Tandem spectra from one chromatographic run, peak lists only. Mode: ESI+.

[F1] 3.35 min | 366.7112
[365.194,1.00]
[217.126,0.84]
[103.072,0.62]
[147.064,0.62]
[251.123,0.62]
[291.158,0.60]
[210.143,0.46]
[218.099,0.46]
[200.065,0.42]
[347.195,0.39]
[213.884,0.38]
[265.831,0.38]
[358.216,0.38]
[307.253,0.36]
[89.057,0.35]
[166.108,0.34]
[150.004,0.34]
[229.081,0.31]
[209.136,0.27]
[296.875,0.27]
[243.080,0.27]
[245.153,0.27]

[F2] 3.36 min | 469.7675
[442.121,1.00]
[467.260,0.93]
[457.129,0.91]
[467.212,0.91]
[450.274,0.90]
[427.873,0.89]
[183.097,0.83]
[252.162,0.76]
[439.253,0.75]
[172.068,0.71]
[359.187,0.67]
[291.091,0.63]
[284.177,0.62]
[449.809,0.62]
[276.153,0.61]
[448.131,0.61]
[400.769,0.61]
[303.156,0.60]
[107.072,0.59]
[154.969,0.58]
[135.086,0.54]
[375.191,0.50]

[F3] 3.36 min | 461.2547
[177.111,1.00]
[89.059,0.37]
[444.038,0.35]
[406.254,0.33]
[107.071,0.33]
[199.121,0.32]
[416.145,0.32]
[157.083,0.31]
[234.079,0.28]
[288.751,0.27]
[332.880,0.27]
[365.025,0.26]
[388.894,0.26]
[233.064,0.26]
[352.865,0.26]
[450.262,0.25]
[267.026,0.25]
[359.872,0.25]
[185.120,0.24]
[113.056,0.24]
[255.968,0.24]
[89.045,0.24]

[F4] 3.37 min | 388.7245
[103.074,1.00]
[133.084,0.55]
[380.219,0.40]
[89.058,0.39]
[380.720,0.37]
[261.147,0.31]
[177.112,0.30]
[207.051,0.23]
[178.117,0.20]
[239.137,0.18]
[188.104,0.16]
[147.101,0.15]
[233.070,0.15]
[321.116,0.15]
[243.946,0.15]
[316.850,0.14]
[156.113,0.14]
[151.096,0.12]
[240.108,0.12]
[217.127,0.12]
[277.104,0.12]
[134.088,0.12]

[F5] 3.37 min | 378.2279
[103.074,1.00]
[133.085,0.64]
[147.100,0.51]
[177.112,0.48]
[89.058,0.39]
[221.140,0.15]
[327.199,0.14]
[243.159,0.11]
[199.125,0.10]
[178.118,0.09]
[283.177,0.08]
[371.236,0.08]
[232.130,0.07]
[361.184,0.06]
[182.099,0.06]
[144.076,0.06]
[321.149,0.06]
[140.097,0.05]
[131.072,0.05]
[166.087,0.05]
[155.099,0.05]
[367.415,0.05]

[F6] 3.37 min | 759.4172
[756.482,1.00]
[755.480,0.69]
[103.076,0.37]
[548.402,0.24]
[440.072,0.22]
[181.051,0.22]
[149.100,0.21]

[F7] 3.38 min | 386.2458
[133.084,1.00]
[103.074,0.84]
[147.099,0.67]
[177.113,0.62]
[233.068,0.54]
[380.218,0.46]
[261.150,0.40]
[367.214,0.29]
[117.089,0.25]
[151.091,0.24]
[283.174,0.21]
[152.063,0.21]
[286.204,0.21]
[384.144,0.21]
[89.068,0.20]
[303.837,0.20]
[104.859,0.19]
[303.700,0.19]
[327.198,0.19]
[366.193,0.19]
[221.137,0.18]
[231.118,0.18]

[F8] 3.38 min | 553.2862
[553.294,1.00]
[133.085,0.23]
[550.782,0.15]
[89.066,0.14]
[304.881,0.12]
[180.141,0.12]
[224.101,0.12]
[408.014,0.11]
[506.019,0.11]
[402.980,0.11]
[527.794,0.10]
[525.286,0.10]
[119.052,0.10]
[250.154,0.10]
[538.996,0.10]
[536.199,0.10]
[449.237,0.10]
[258.155,0.10]
[371.893,0.10]
[406.810,0.10]
[459.089,0.09]
[196.076,0.09]

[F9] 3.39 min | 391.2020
[388.706,1.00]
[389.202,0.83]
[388.887,0.62]
[103.078,0.61]
[144.071,0.57]
[261.153,0.53]
[380.723,0.50]
[151.081,0.45]
[389.237,0.42]
[133.083,0.40]
[210.112,0.37]
[381.225,0.37]
[380.221,0.36]
[245.110,0.26]
[279.099,0.26]
[89.058,0.24]
[166.095,0.24]
[198.145,0.23]
[176.095,0.22]
[177.107,0.22]
[362.073,0.21]
[331.396,0.21]

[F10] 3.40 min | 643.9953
[333.067,1.00]
[87.041,0.81]
[382.210,0.81]
[480.469,0.78]
[574.943,0.76]
[324.942,0.73]
[427.696,0.73]
[338.130,0.73]
[175.109,0.72]
[192.091,0.71]
[570.779,0.70]
[641.399,0.70]
[391.240,0.68]
[107.055,0.67]
[593.243,0.67]
[202.102,0.66]
[291.110,0.61]
[246.924,0.58]
[281.082,0.58]
[441.990,0.55]
[433.004,0.53]
[232.984,0.52]

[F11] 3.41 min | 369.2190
[367.210,1.00]
[336.103,0.30]
[228.916,0.26]
[333.998,0.25]
[190.931,0.22]
[367.302,0.22]
[328.220,0.19]
[202.079,0.19]
[253.910,0.19]
[177.114,0.18]
[327.158,0.18]
[103.073,0.18]
[279.191,0.17]
[288.840,0.17]
[245.153,0.16]
[133.087,0.16]
[309.176,0.16]
[233.119,0.15]
[195.095,0.15]
[253.098,0.15]
[309.120,0.14]
[341.888,0.14]

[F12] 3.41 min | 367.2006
[251.125,1.00]
[365.190,0.63]
[309.176,0.52]
[365.147,0.52]
[231.049,0.51]
[293.133,0.51]
[210.133,0.50]
[262.863,0.49]
[257.011,0.48]
[332.883,0.44]
[313.187,0.42]
[304.987,0.41]
[297.093,0.39]
[189.041,0.37]
[349.066,0.37]
[169.090,0.37]
[307.158,0.37]
[235.091,0.36]
[349.021,0.34]
[175.098,0.34]
[209.032,0.33]
[193.124,0.33]

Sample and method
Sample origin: Homo sapiens
MS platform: maXis
Study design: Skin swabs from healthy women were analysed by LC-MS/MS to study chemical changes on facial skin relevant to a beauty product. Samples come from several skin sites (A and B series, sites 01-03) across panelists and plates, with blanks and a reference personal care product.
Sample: method: C18 reverse phase, ESI positive, maXis; material: facial skin swab; extract: ethanol-water 1:1; clinical group: healthy
Title: Shiseido skin samples
